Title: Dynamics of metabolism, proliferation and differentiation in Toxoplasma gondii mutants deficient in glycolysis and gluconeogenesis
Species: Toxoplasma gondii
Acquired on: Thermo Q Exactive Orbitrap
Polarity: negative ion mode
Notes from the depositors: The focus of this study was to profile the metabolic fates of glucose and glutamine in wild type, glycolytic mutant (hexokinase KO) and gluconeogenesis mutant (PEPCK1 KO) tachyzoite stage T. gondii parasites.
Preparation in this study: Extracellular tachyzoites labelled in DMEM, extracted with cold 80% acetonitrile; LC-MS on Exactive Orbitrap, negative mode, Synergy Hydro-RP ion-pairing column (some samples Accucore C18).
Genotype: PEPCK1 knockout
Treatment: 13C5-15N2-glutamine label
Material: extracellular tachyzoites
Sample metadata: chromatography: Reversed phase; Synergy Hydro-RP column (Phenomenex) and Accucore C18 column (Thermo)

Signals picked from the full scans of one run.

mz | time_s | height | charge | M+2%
520.604 | 64 | 1.2e5 | - | -
519.793 | 64 | 1.1e5 | - | -
552.038 | 64 | 1.1e5 | - | -
706.752 | 64 | 1.1e5 | - | -
804.937 | 64 | 1.1e5 | - | -
259.060 | 64 | 1.0e5 | - | -
499.825 | 64 | 9.2e4 | - | -
154.880 | 64 | 3.4e5 | - | -
150.052 | 64 | 2.9e5 | - | -
205.013 | 64 | 2.8e5 | - | -
327.946 | 64 | 2.6e5 | - | -
390.172 | 64 | 2.3e5 | - | -
578.563 | 64 | 2.3e5 | - | -
604.812 | 64 | 2.2e5 | - | -
204.017 | 64 | 2.1e5 | - | -
560.592 | 64 | 1.8e5 | - | -
660.774 | 64 | 1.7e5 | - | -
196.061 | 64 | 1.4e5 | - | -
652.831 | 64 | 1.2e5 | - | -
300.749 | 64 | 1.1e5 | - | -
556.134 | 64 | 8.1e4 | - | -
190.046 | 65 | 3.2e5 | - | -
530.879 | 65 | 3.1e5 | - | -
308.099 | 65 | 1.9e5 | - | -
588.838 | 65 | 1.8e5 | - | -
492.082 | 65 | 1.7e5 | - | -
550.040 | 65 | 1.5e5 | - | -
344.731 | 65 | 1.4e5 | - | -
119.946 | 65 | 1.4e5 | - | -
365.889 | 65 | 1.3e5 | - | -
269.974 | 65 | 1.3e5 | - | -
409.870 | 65 | 1.2e5 | - | -
460.649 | 65 | 1.2e5 | - | -
249.971 | 65 | 1.1e5 | - | -
558.594 | 65 | 1.1e5 | - | -
516.610 | 65 | 1.1e5 | - | -
189.051 | 65 | 9.9e4 | - | -
446.671 | 65 | 9.5e4 | - | -
523.791 | 65 | 9.0e4 | - | -
271.984 | 65 | 8.0e4 | - | -
